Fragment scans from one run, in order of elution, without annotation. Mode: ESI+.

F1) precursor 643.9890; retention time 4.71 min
#1 129.105 : 62
#2 219.937 : 67
#3 220.031 : 87
#4 315.900 : 59
#5 363.143 : 62
#6 372.228 : 87
#7 391.040 : 62
#8 395.993 : 64
#9 427.150 : 79
#10 436.192 : 69
#11 455.997 : 59
#12 495.994 : 54
#13 558.761 : 56
#14 573.569 : 56
#15 580.133 : 56
#16 599.967 : 56
#17 640.943 : 82
#18 641.025 : 100

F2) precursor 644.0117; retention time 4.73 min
#1 120.085 : 9
#2 161.123 : 6
#3 184.063 : 7
#4 268.874 : 7
#5 303.081 : 8
#6 337.119 : 8
#7 339.050 : 8
#8 367.145 : 6
#9 393.960 : 6
#10 443.060 : 7
#11 482.494 : 9
#12 522.024 : 7
#13 530.789 : 8
#14 603.004 : 9
#15 607.029 : 7
#16 630.513 : 7
#17 640.983 : 19
#18 644.013 : 100

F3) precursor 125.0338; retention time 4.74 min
#1 84.958 : 100
#2 102.974 : 43

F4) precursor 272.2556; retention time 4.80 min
#1 112.991 : 24
#2 119.087 : 17
#3 163.148 : 30
#4 207.984 : 13
#5 210.887 : 15
#6 213.975 : 15
#7 215.929 : 13
#8 231.104 : 17
#9 240.914 : 29
#10 254.208 : 16
#11 254.247 : 100
#12 255.251 : 20
#13 256.122 : 22
#14 256.255 : 17
#15 256.273 : 26
#16 260.959 : 18
#17 266.920 : 23
#18 270.172 : 19

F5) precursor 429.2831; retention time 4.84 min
#1 110.072 : 5
#2 132.932 : 8
#3 149.014 : 7
#4 162.108 : 7
#5 195.131 : 8
#6 230.246 : 6
#7 235.104 : 7
#8 245.939 : 8
#9 288.001 : 7
#10 306.130 : 7
#11 353.236 : 6
#12 371.145 : 8
#13 383.668 : 6
#14 387.242 : 8
#15 391.006 : 6
#16 395.967 : 5
#17 403.389 : 8
#18 429.281 : 100

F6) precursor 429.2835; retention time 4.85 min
#1 101.984 : 8
#2 109.100 : 8
#3 136.078 : 9
#4 160.950 : 9
#5 166.934 : 8
#6 195.023 : 8
#7 289.136 : 10
#8 293.011 : 7
#9 304.930 : 9
#10 338.003 : 10
#11 377.157 : 8
#12 377.292 : 7
#13 382.013 : 8
#14 387.242 : 14
#15 388.136 : 7
#16 391.230 : 8
#17 427.358 : 10
#18 429.283 : 100

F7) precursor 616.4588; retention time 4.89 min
#1 185.950 : 36
#2 243.944 : 62
#3 244.924 : 39
#4 245.938 : 100
#5 246.921 : 65
#6 247.935 : 69
#7 267.940 : 66
#8 269.937 : 39
#9 274.933 : 42
#10 287.949 : 47
#11 289.944 : 54
#12 331.957 : 62
#13 393.972 : 89
#14 413.972 : 48
#15 475.986 : 36
#16 477.987 : 53
#17 540.006 : 96
#18 558.018 : 43

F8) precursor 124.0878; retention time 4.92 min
#1 83.058 : 3
#2 84.958 : 2
#3 99.947 : 2
#4 120.983 : 3
#5 124.087 : 100

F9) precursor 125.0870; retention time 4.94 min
#1 84.958 : 100
#2 102.950 : 43

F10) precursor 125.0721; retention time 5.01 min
#1 84.935 : 27
#2 84.959 : 100
#3 102.965 : 26
#4 119.038 : 41
#5 120.985 : 28

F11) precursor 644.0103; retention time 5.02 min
#1 98.987 : 8
#2 275.902 : 7
#3 301.166 : 7
#4 315.204 : 7
#5 331.214 : 6
#6 344.124 : 6
#7 344.975 : 6
#8 363.953 : 6
#9 367.003 : 9
#10 485.091 : 9
#11 529.025 : 8
#12 596.932 : 7
#13 601.990 : 8
#14 613.034 : 12
#15 622.025 : 7
#16 640.995 : 7
#17 642.313 : 10
#18 644.007 : 100

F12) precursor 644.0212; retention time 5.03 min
#1 110.072 : 93
#2 151.983 : 67
#3 168.037 : 65
#4 171.109 : 90
#5 239.039 : 60
#6 303.054 : 95
#7 339.049 : 58
#8 343.044 : 63
#9 355.224 : 100
#10 400.835 : 80
#11 429.873 : 58
#12 597.023 : 60
#13 612.345 : 60
#14 620.975 : 63
#15 622.040 : 83
#16 622.111 : 65
#17 632.325 : 67
#18 642.304 : 98

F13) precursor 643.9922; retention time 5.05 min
#1 119.087 : 42
#2 289.958 : 53
#3 290.913 : 29
#4 317.060 : 38
#5 326.886 : 32
#6 337.224 : 54
#7 344.229 : 30
#8 432.941 : 46
#9 470.498 : 47
#10 532.220 : 41
#11 536.654 : 29
#12 562.012 : 32
#13 566.927 : 33
#14 580.598 : 33
#15 607.124 : 37
#16 625.500 : 28
#17 637.039 : 29
#18 641.000 : 100

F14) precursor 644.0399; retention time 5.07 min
#1 173.107 : 39
#2 199.177 : 55
#3 213.164 : 52
#4 290.882 : 38
#5 293.085 : 50
#6 296.151 : 36
#7 302.103 : 34
#8 310.826 : 50
#9 327.150 : 39
#10 379.354 : 55
#11 412.903 : 36
#12 482.217 : 36
#13 531.316 : 38
#14 532.134 : 34
#15 538.151 : 44
#16 591.143 : 48
#17 613.955 : 42
#18 640.994 : 100

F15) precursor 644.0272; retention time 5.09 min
#1 120.984 : 76
#2 121.101 : 70
#3 159.151 : 92
#4 216.035 : 76
#5 226.946 : 62
#6 230.157 : 70
#7 291.709 : 73
#8 317.059 : 76
#9 335.846 : 92
#10 373.231 : 78
#11 463.056 : 84
#12 483.164 : 68
#13 566.964 : 68
#14 611.480 : 73
#15 622.065 : 97
#16 641.002 : 95
#17 641.145 : 100
#18 641.360 : 76

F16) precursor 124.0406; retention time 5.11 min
#1 83.061 : 92
#2 124.041 : 100

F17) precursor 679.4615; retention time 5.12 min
#1 140.998 : 7
#2 171.112 : 12
#3 184.074 : 8
#4 223.045 : 8
#5 233.025 : 9
#6 255.970 : 7
#7 286.038 : 7
#8 371.009 : 6
#9 430.124 : 8
#10 471.903 : 8
#11 536.525 : 11
#12 536.554 : 13
#13 538.487 : 8
#14 568.008 : 9
#15 572.082 : 8
#16 576.560 : 8
#17 608.799 : 7
#18 679.462 : 100

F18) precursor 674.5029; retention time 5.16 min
#1 115.076 : 36
#2 117.094 : 28
#3 159.114 : 20
#4 175.133 : 56
#5 200.143 : 20
#6 225.973 : 17
#7 233.177 : 74
#8 304.092 : 21
#9 365.134 : 23
#10 489.465 : 21
#11 489.873 : 20
#12 524.923 : 20
#13 608.018 : 23
#14 615.051 : 23
#15 644.148 : 20
#16 657.495 : 19
#17 671.324 : 18
#18 674.497 : 100

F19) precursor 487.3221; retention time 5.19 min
#1 95.082 : 7
#2 125.033 : 8
#3 173.052 : 7
#4 191.023 : 7
#5 213.161 : 8
#6 217.022 : 7
#7 241.035 : 7
#8 274.937 : 7
#9 299.258 : 19
#10 327.992 : 10
#11 343.156 : 9
#12 385.099 : 10
#13 411.297 : 7
#14 426.072 : 7
#15 437.490 : 8
#16 437.999 : 7
#17 485.260 : 10
#18 487.327 : 100

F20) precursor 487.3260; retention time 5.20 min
#1 146.001 : 6
#2 149.063 : 6
#3 180.107 : 8
#4 195.019 : 6
#5 209.194 : 6
#6 244.060 : 7
#7 299.258 : 8
#8 343.223 : 7
#9 345.174 : 6
#10 353.212 : 6
#11 355.008 : 6
#12 391.122 : 7
#13 393.242 : 6
#14 419.400 : 7
#15 426.209 : 8
#16 475.454 : 7
#17 485.104 : 7
#18 487.323 : 100

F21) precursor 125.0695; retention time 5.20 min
#1 84.960 : 100
#2 102.971 : 17
#3 115.969 : 21
#4 118.968 : 16

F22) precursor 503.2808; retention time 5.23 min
#1 79.053 : 11
#2 120.988 : 9
#3 134.046 : 9
#4 144.083 : 12
#5 178.024 : 10
#6 262.930 : 10
#7 298.005 : 13
#8 320.181 : 10
#9 344.154 : 9
#10 357.159 : 10
#11 361.274 : 9
#12 363.308 : 9
#13 370.999 : 8
#14 435.171 : 9
#15 447.227 : 11
#16 457.199 : 8
#17 496.199 : 10
#18 503.288 : 100

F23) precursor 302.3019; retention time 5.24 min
#1 109.100 : 8
#2 159.064 : 12
#3 163.017 : 7
#4 176.964 : 8
#5 213.989 : 11
#6 260.138 : 10
#7 261.014 : 8
#8 279.017 : 8
#9 282.901 : 5
#10 284.295 : 8
#11 292.132 : 9
#12 302.305 : 100

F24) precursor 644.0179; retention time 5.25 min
#1 127.040 : 10
#2 154.937 : 9
#3 159.009 : 7
#4 196.111 : 7
#5 219.209 : 7
#6 232.984 : 6
#7 264.270 : 7
#8 265.927 : 12
#9 279.068 : 7
#10 333.961 : 10
#11 367.171 : 9
#12 379.190 : 8
#13 395.087 : 7
#14 461.053 : 7
#15 566.016 : 6
#16 602.019 : 16
#17 629.286 : 7
#18 644.012 : 100

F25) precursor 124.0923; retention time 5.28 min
#1 79.052 : 100
#2 83.039 : 49

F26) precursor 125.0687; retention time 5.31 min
#1 83.062 : 22
#2 84.960 : 100
#3 102.962 : 18
#4 112.035 : 19

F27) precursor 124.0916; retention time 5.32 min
#1 81.050 : 64
#2 81.966 : 100

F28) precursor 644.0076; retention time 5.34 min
#1 109.018 : 9
#2 186.011 : 7
#3 194.954 : 9
#4 262.041 : 6
#5 268.094 : 5
#6 289.175 : 5
#7 290.225 : 8
#8 317.045 : 12
#9 328.851 : 6
#10 337.197 : 8
#11 338.214 : 7
#12 366.125 : 5
#13 383.865 : 8
#14 386.055 : 5
#15 490.534 : 6
#16 563.776 : 5
#17 606.264 : 8
#18 644.009 : 100

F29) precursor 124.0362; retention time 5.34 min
#1 81.068 : 49
#2 83.060 : 100
#3 84.044 : 34

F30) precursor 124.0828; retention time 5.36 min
#1 123.040 : 5
#2 123.057 : 4
#3 123.090 : 8
#4 124.038 : 16
#5 124.087 : 100

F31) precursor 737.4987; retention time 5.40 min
#1 177.031 : 6
#2 184.069 : 9
#3 188.915 : 7
#4 234.963 : 9
#5 288.149 : 7
#6 324.882 : 7
#7 520.045 : 5
#8 520.382 : 9
#9 541.378 : 5
#10 563.498 : 6
#11 570.012 : 5
#12 571.864 : 5
#13 594.556 : 5
#14 695.718 : 5
#15 718.471 : 5
#16 734.044 : 5
#17 734.575 : 11
#18 737.497 : 100

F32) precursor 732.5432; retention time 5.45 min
#1 161.121 : 22
#2 184.074 : 100
#3 185.076 : 17
#4 198.116 : 14
#5 233.178 : 33
#6 327.228 : 14
#7 352.694 : 18
#8 416.184 : 19
#9 458.562 : 14
#10 473.987 : 16
#11 599.455 : 17
#12 634.476 : 17
#13 648.112 : 14
#14 667.690 : 22
#15 697.065 : 20
#16 700.828 : 14
#17 715.531 : 21
#18 732.540 : 75

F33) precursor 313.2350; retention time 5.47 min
#1 90.091 : 8
#2 105.033 : 16
#3 109.100 : 6
#4 141.016 : 8
#5 149.032 : 7
#6 149.059 : 80
#7 172.085 : 7
#8 194.019 : 8
#9 194.990 : 10
#10 214.108 : 6
#11 224.107 : 8
#12 258.214 : 9
#13 265.128 : 10
#14 272.163 : 13
#15 279.229 : 7
#16 307.172 : 9
#17 307.956 : 7
#18 313.234 : 100

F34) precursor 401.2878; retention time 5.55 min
#1 101.066 : 7
#2 115.950 : 8
#3 163.108 : 7
#4 175.088 : 10
#5 230.936 : 8
#6 261.021 : 8
#7 286.051 : 8
#8 296.695 : 13
#9 310.940 : 8
#10 315.978 : 7
#11 328.885 : 11
#12 337.201 : 7
#13 342.390 : 7
#14 357.000 : 11
#15 368.007 : 9
#16 399.073 : 8
#17 399.303 : 13
#18 401.289 : 100

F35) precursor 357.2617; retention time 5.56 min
#1 90.980 : 8
#2 121.053 : 6
#3 167.072 : 7
#4 169.079 : 6
#5 169.126 : 5
#6 171.133 : 7
#7 176.036 : 5
#8 191.083 : 5
#9 195.028 : 6
#10 214.904 : 5
#11 215.184 : 8
#12 283.174 : 9
#13 320.041 : 6
#14 331.211 : 8
#15 341.256 : 8
#16 355.111 : 5
#17 355.183 : 7
#18 357.262 : 100

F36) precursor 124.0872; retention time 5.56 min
#1 84.958 : 5
#2 124.087 : 100

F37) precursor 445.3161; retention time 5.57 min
#1 85.099 : 7
#2 99.083 : 10
#3 116.035 : 7
#4 145.007 : 7
#5 161.014 : 8
#6 191.181 : 9
#7 242.054 : 9
#8 256.157 : 8
#9 264.853 : 8
#10 272.218 : 10
#11 283.176 : 7
#12 331.211 : 7
#13 356.107 : 9
#14 397.882 : 9
#15 419.181 : 7
#16 434.116 : 8
#17 443.332 : 9
#18 445.316 : 100

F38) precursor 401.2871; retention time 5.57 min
#1 81.068 : 5
#2 90.996 : 5
#3 97.993 : 6
#4 115.064 : 7
#5 120.985 : 9
#6 177.013 : 6
#7 179.001 : 7
#8 202.000 : 5
#9 216.931 : 5
#10 247.928 : 5
#11 299.197 : 5
#12 368.224 : 6
#13 372.021 : 5
#14 376.996 : 9
#15 377.961 : 5
#16 379.001 : 6
#17 399.342 : 5
#18 401.285 : 100

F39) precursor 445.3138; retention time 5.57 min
#1 177.020 : 8
#2 191.070 : 7
#3 195.044 : 11
#4 226.949 : 6
#5 248.959 : 6
#6 283.284 : 6
#7 310.034 : 8
#8 315.094 : 6
#9 346.652 : 7
#10 362.341 : 8
#11 372.768 : 9
#12 399.227 : 11
#13 416.747 : 9
#14 423.853 : 7
#15 439.190 : 6
#16 443.109 : 11
#17 443.340 : 13
#18 445.315 : 100

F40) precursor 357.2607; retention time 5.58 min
#1 90.976 : 5
#2 143.051 : 6
#3 159.047 : 8
#4 163.085 : 5
#5 169.034 : 8
#6 197.115 : 6
#7 237.244 : 6
#8 239.245 : 10
#9 267.958 : 8
#10 271.004 : 6
#11 305.982 : 7
#12 312.187 : 9
#13 313.066 : 8
#14 317.126 : 10
#15 325.194 : 5
#16 328.694 : 10
#17 355.277 : 6
#18 357.259 : 100

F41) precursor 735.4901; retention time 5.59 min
#1 184.073 : 78
#2 185.078 : 14
#3 241.028 : 10
#4 286.171 : 8
#5 293.064 : 10
#6 346.814 : 9
#7 450.761 : 10
#8 481.069 : 10
#9 537.982 : 15
#10 575.102 : 10
#11 608.003 : 8
#12 634.528 : 9
#13 650.910 : 8
#14 668.931 : 8
#15 687.549 : 12
#16 733.533 : 20
#17 733.632 : 12
#18 735.486 : 100

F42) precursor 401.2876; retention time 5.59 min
#1 90.975 : 7
#2 140.999 : 7
#3 161.019 : 5
#4 270.008 : 5
#5 283.937 : 9
#6 316.969 : 5
#7 328.997 : 5
#8 348.097 : 7
#9 356.746 : 7
#10 357.992 : 6
#11 362.103 : 5
#12 376.942 : 6
#13 377.028 : 6
#14 381.268 : 5
#15 399.075 : 5
#16 399.192 : 8
#17 399.226 : 11
#18 401.287 : 100

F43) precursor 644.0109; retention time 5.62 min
#1 182.016 : 8
#2 202.151 : 8
#3 249.001 : 8
#4 250.941 : 7
#5 251.761 : 6
#6 264.269 : 7
#7 315.052 : 10
#8 317.062 : 23
#9 318.073 : 16
#10 338.152 : 12
#11 439.803 : 7
#12 472.173 : 8
#13 529.236 : 8
#14 534.980 : 8
#15 535.256 : 10
#16 619.251 : 9
#17 641.026 : 8
#18 644.008 : 100

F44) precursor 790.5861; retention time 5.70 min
#1 168.037 : 38
#2 175.126 : 23
#3 178.956 : 21
#4 181.162 : 16
#5 184.075 : 79
#6 207.065 : 15
#7 256.116 : 14
#8 424.898 : 14
#9 490.144 : 16
#10 524.382 : 14
#11 644.005 : 21
#12 657.155 : 18
#13 692.003 : 17
#14 704.403 : 15
#15 773.550 : 20
#16 787.545 : 19
#17 788.665 : 17
#18 790.586 : 100

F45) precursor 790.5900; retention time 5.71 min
#1 121.102 : 34
#2 168.041 : 35
#3 184.074 : 81
#4 185.081 : 16
#5 233.175 : 28
#6 273.833 : 21
#7 311.183 : 21
#8 407.259 : 16
#9 464.045 : 16
#10 465.773 : 16
#11 492.237 : 20
#12 541.473 : 27
#13 567.845 : 21
#14 651.982 : 19
#15 774.558 : 17
#16 786.609 : 31
#17 788.642 : 16
#18 790.581 : 100

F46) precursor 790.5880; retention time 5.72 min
#1 115.074 : 22
#2 117.090 : 15
#3 159.092 : 10
#4 168.037 : 16
#5 175.132 : 12
#6 182.013 : 11
#7 184.072 : 50
#8 248.032 : 12
#9 263.024 : 13
#10 299.241 : 11
#11 642.772 : 13
#12 715.945 : 11
#13 724.522 : 11
#14 755.649 : 13
#15 768.926 : 12
#16 786.609 : 22
#17 787.595 : 25
#18 790.592 : 100

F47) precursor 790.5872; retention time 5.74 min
#1 117.090 : 22
#2 151.001 : 16
#3 168.037 : 43
#4 175.139 : 28
#5 184.073 : 100
#6 248.926 : 18
#7 253.279 : 16
#8 269.076 : 16
#9 408.183 : 18
#10 465.337 : 18
#11 644.003 : 25
#12 742.856 : 18
#13 754.279 : 21
#14 773.587 : 19
#15 786.630 : 17
#16 787.604 : 36
#17 787.670 : 20
#18 790.592 : 88

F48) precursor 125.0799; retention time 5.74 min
#1 84.044 : 64
#2 84.960 : 100
#3 97.027 : 44
#4 102.967 : 40

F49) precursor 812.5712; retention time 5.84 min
#1 80.948 : 7
#2 165.057 : 8
#3 184.076 : 23
#4 233.228 : 9
#5 264.268 : 25
#6 266.242 : 8
#7 285.042 : 8
#8 345.997 : 7
#9 406.137 : 11
#10 534.518 : 7
#11 552.536 : 100
#12 553.540 : 29
#13 619.658 : 8
#14 661.213 : 8
#15 712.974 : 7
#16 767.055 : 7
#17 779.028 : 9
#18 808.513 : 14

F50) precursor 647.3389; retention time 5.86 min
#1 118.989 : 13
#2 173.020 : 12
#3 187.114 : 11
#4 215.001 : 12
#5 243.028 : 16
#6 245.036 : 11
#7 248.996 : 10
#8 282.051 : 11
#9 317.031 : 20
#10 317.065 : 100
#11 317.902 : 9
#12 337.116 : 10
#13 376.871 : 10
#14 381.035 : 10
#15 597.991 : 10
#16 644.016 : 33
#17 645.000 : 14
#18 645.076 : 11

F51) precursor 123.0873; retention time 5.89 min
#1 96.080 : 50
#2 107.063 : 100

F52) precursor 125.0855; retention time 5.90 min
#1 83.061 : 100
#2 84.046 : 71
#3 84.057 : 82
#4 84.077 : 61
#5 108.042 : 89

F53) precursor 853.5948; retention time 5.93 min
#1 140.067 : 6
#2 184.075 : 8
#3 198.980 : 7
#4 213.088 : 5
#5 270.981 : 6
#6 316.987 : 5
#7 351.249 : 6
#8 552.564 : 6
#9 575.522 : 7
#10 749.138 : 6
#11 778.138 : 6
#12 782.975 : 5
#13 793.514 : 6
#14 809.003 : 5
#15 827.712 : 6
#16 849.644 : 6
#17 850.084 : 5
#18 853.585 : 100

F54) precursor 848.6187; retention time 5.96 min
#1 86.095 : 67
#2 132.072 : 81
#3 153.076 : 61
#4 225.083 : 69
#5 233.170 : 64
#6 282.221 : 81
#7 283.019 : 100
#8 350.265 : 67
#9 408.935 : 64
#10 474.219 : 97
#11 474.951 : 64
#12 574.478 : 78
#13 588.522 : 69
#14 699.469 : 61
#15 714.963 : 83
#16 800.982 : 67
#17 816.843 : 67
#18 831.604 : 92

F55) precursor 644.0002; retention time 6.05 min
#1 111.117 : 31
#2 120.085 : 36
#3 128.078 : 30
#4 173.021 : 27
#5 204.091 : 25
#6 208.010 : 35
#7 214.972 : 35
#8 242.288 : 29
#9 264.260 : 29
#10 275.258 : 27
#11 276.954 : 25
#12 281.059 : 35
#13 286.996 : 30
#14 317.061 : 100
#15 330.894 : 33
#16 569.292 : 29
#17 604.636 : 33
#18 629.331 : 52

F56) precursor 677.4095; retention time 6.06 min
#1 141.970 : 6
#2 158.962 : 6
#3 169.031 : 6
#4 184.074 : 16
#5 192.895 : 12
#6 365.148 : 10
#7 455.312 : 9
#8 536.546 : 30
#9 537.533 : 12
#10 538.518 : 14
#11 540.543 : 7
#12 611.389 : 7
#13 618.054 : 7
#14 631.397 : 13
#15 633.318 : 6
#16 635.242 : 7
#17 674.890 : 13
#18 677.410 : 100

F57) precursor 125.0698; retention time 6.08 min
#1 83.059 : 100
#2 84.039 : 66
#3 111.038 : 83

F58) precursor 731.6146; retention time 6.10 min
#1 86.091 : 8
#2 123.115 : 6
#3 136.062 : 8
#4 157.081 : 7
#5 177.007 : 8
#6 184.042 : 7
#7 184.074 : 100
#8 201.078 : 8
#9 254.083 : 9
#10 459.958 : 12
#11 591.534 : 7
#12 609.867 : 7
#13 620.535 : 9
#14 637.294 : 8
#15 639.913 : 7
#16 690.000 : 7
#17 728.524 : 11
#18 729.328 : 10

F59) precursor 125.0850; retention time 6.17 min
#1 84.042 : 9
#2 84.960 : 23
#3 102.969 : 11
#4 107.057 : 7
#5 125.081 : 100

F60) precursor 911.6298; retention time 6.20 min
#1 175.135 : 7
#2 184.075 : 6
#3 257.058 : 6
#4 281.040 : 6
#5 342.010 : 6
#6 454.216 : 6
#7 521.076 : 6
#8 617.209 : 6
#9 629.548 : 10
#10 632.496 : 6
#11 634.322 : 5
#12 657.893 : 5
#13 789.810 : 5
#14 824.391 : 5
#15 878.236 : 6
#16 907.293 : 6
#17 908.677 : 8
#18 911.630 : 100

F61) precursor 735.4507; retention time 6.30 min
#1 88.046 : 5
#2 171.175 : 4
#3 184.074 : 100
#4 185.070 : 9
#5 212.045 : 4
#6 304.247 : 5
#7 544.501 : 5
#8 547.205 : 5
#9 555.182 : 5
#10 563.517 : 9
#11 671.767 : 5
#12 685.351 : 5
#13 690.210 : 5
#14 691.454 : 6
#15 696.806 : 6
#16 731.609 : 11
#17 732.616 : 22
#18 735.442 : 39

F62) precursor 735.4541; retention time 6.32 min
#1 88.049 : 10
#2 104.096 : 5
#3 150.054 : 6
#4 184.073 : 100
#5 262.178 : 5
#6 345.263 : 6
#7 376.992 : 7
#8 591.529 : 11
#9 637.032 : 6
#10 654.969 : 6
#11 689.437 : 10
#12 712.057 : 8
#13 716.349 : 7
#14 731.601 : 21
#15 732.342 : 9
#16 732.608 : 26
#17 733.614 : 6
#18 735.455 : 79

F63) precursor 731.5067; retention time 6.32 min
#1 87.044 : 12
#2 145.087 : 5
#3 164.931 : 7
#4 177.001 : 6
#5 184.074 : 100
#6 185.075 : 9
#7 209.099 : 6
#8 243.283 : 5
#9 272.984 : 5
#10 329.179 : 5
#11 407.153 : 5
#12 528.260 : 7
#13 537.508 : 5
#14 590.553 : 5
#15 699.124 : 6
#16 713.368 : 9
#17 729.587 : 5
#18 731.502 : 16

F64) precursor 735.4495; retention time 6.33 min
#1 184.073 : 100
#2 185.077 : 9
#3 192.061 : 5
#4 210.026 : 6
#5 366.147 : 6
#6 493.187 : 5
#7 516.372 : 5
#8 522.272 : 5
#9 549.490 : 5
#10 591.534 : 9
#11 619.402 : 6
#12 689.447 : 9
#13 690.424 : 10
#14 691.457 : 5
#15 693.263 : 6
#16 731.513 : 6
#17 732.612 : 12
#18 735.445 : 76

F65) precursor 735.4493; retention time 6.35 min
#1 87.046 : 5
#2 138.051 : 5
#3 168.036 : 5
#4 184.048 : 7
#5 184.072 : 100
#6 185.075 : 10
#7 541.155 : 6
#8 549.178 : 8
#9 563.511 : 5
#10 659.460 : 5
#11 689.459 : 5
#12 690.447 : 8
#13 693.386 : 6
#14 731.602 : 13
#15 732.323 : 6
#16 732.597 : 9
#17 733.614 : 6
#18 735.441 : 27

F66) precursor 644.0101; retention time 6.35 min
#1 171.006 : 6
#2 207.004 : 7
#3 284.008 : 8
#4 285.049 : 7
#5 297.130 : 7
#6 305.216 : 6
#7 332.268 : 6
#8 345.252 : 6
#9 381.130 : 6
#10 399.277 : 7
#11 443.026 : 10
#12 447.861 : 6
#13 550.291 : 6
#14 576.783 : 6
#15 602.990 : 10
#16 612.056 : 7
#17 640.974 : 12
#18 644.017 : 100

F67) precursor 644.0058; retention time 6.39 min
#1 159.034 : 5
#2 207.000 : 6
#3 239.087 : 5
#4 243.028 : 7
#5 249.967 : 4
#6 270.037 : 4
#7 274.068 : 5
#8 299.946 : 6
#9 417.351 : 4
#10 457.123 : 6
#11 467.154 : 5
#12 492.727 : 5
#13 508.515 : 8
#14 509.861 : 4
#15 608.036 : 4
#16 638.937 : 5
#17 642.491 : 4
#18 644.008 : 100

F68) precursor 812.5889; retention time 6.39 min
#1 184.075 : 31
#2 206.111 : 7
#3 264.266 : 30
#4 265.275 : 20
#5 309.301 : 9
#6 326.309 : 7
#7 534.515 : 8
#8 552.537 : 100
#9 553.537 : 23
#10 554.525 : 7
#11 612.611 : 7
#12 630.616 : 11
#13 630.660 : 8
#14 631.625 : 10
#15 675.579 : 8
#16 792.665 : 10
#17 808.579 : 7
#18 812.597 : 15

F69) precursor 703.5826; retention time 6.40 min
#1 85.101 : 5
#2 125.004 : 5
#3 184.072 : 100
#4 185.072 : 9
#5 188.089 : 5
#6 194.973 : 6
#7 195.001 : 11
#8 204.078 : 7
#9 216.978 : 6
#10 258.159 : 5
#11 339.293 : 7
#12 470.061 : 6
#13 566.546 : 12
#14 603.134 : 6
#15 638.219 : 5
#16 644.008 : 6
#17 645.000 : 6
#18 703.573 : 25

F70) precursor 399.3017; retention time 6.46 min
#1 95.083 : 8
#2 133.968 : 9
#3 175.911 : 10
#4 187.023 : 7
#5 192.076 : 8
#6 211.099 : 10
#7 241.093 : 12
#8 274.068 : 10
#9 296.289 : 9
#10 311.299 : 14
#11 316.169 : 9
#12 322.161 : 9
#13 365.067 : 8
#14 367.263 : 8
#15 367.996 : 9
#16 377.003 : 12
#17 378.992 : 9
#18 399.304 : 100

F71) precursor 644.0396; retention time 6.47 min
#1 101.072 : 43
#2 178.089 : 81
#3 207.004 : 52
#4 215.070 : 45
#5 237.995 : 64
#6 259.083 : 69
#7 274.072 : 55
#8 317.063 : 43
#9 324.109 : 45
#10 332.947 : 52
#11 339.740 : 100
#12 381.269 : 60
#13 398.900 : 69
#14 460.970 : 45
#15 530.193 : 48
#16 543.070 : 52
#17 546.934 : 45
#18 565.280 : 45

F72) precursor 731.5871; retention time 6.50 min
#1 124.997 : 6
#2 133.089 : 4
#3 167.031 : 4
#4 184.074 : 100
#5 185.081 : 6
#6 213.092 : 6
#7 253.096 : 4
#8 268.861 : 5
#9 274.086 : 4
#10 375.848 : 3
#11 452.792 : 4
#12 497.792 : 3
#13 509.148 : 3
#14 591.536 : 5
#15 668.522 : 4
#16 685.301 : 4
#17 715.351 : 5
#18 717.956 : 5

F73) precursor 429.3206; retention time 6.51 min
#1 74.999 : 8
#2 123.085 : 8
#3 158.970 : 8
#4 177.092 : 7
#5 186.078 : 9
#6 190.094 : 9
#7 191.090 : 7
#8 209.122 : 7
#9 226.953 : 9
#10 286.101 : 8
#11 291.176 : 9
#12 307.060 : 9
#13 327.267 : 9
#14 359.041 : 10
#15 365.031 : 13
#16 386.284 : 8
#17 427.331 : 18
#18 429.317 : 100

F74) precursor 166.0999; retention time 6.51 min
#1 84.959 : 22
#2 102.972 : 10
#3 107.061 : 6
#4 120.049 : 5
#5 120.980 : 8
#6 123.076 : 5
#7 124.086 : 84
#8 125.069 : 14
#9 125.089 : 15
#10 125.941 : 9
#11 131.107 : 7
#12 143.999 : 17
#13 149.085 : 5
#14 150.060 : 8
#15 166.097 : 100

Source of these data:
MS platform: impact
Run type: blank
Method: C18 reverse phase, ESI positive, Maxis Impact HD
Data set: Malawi Legume Study
Accession: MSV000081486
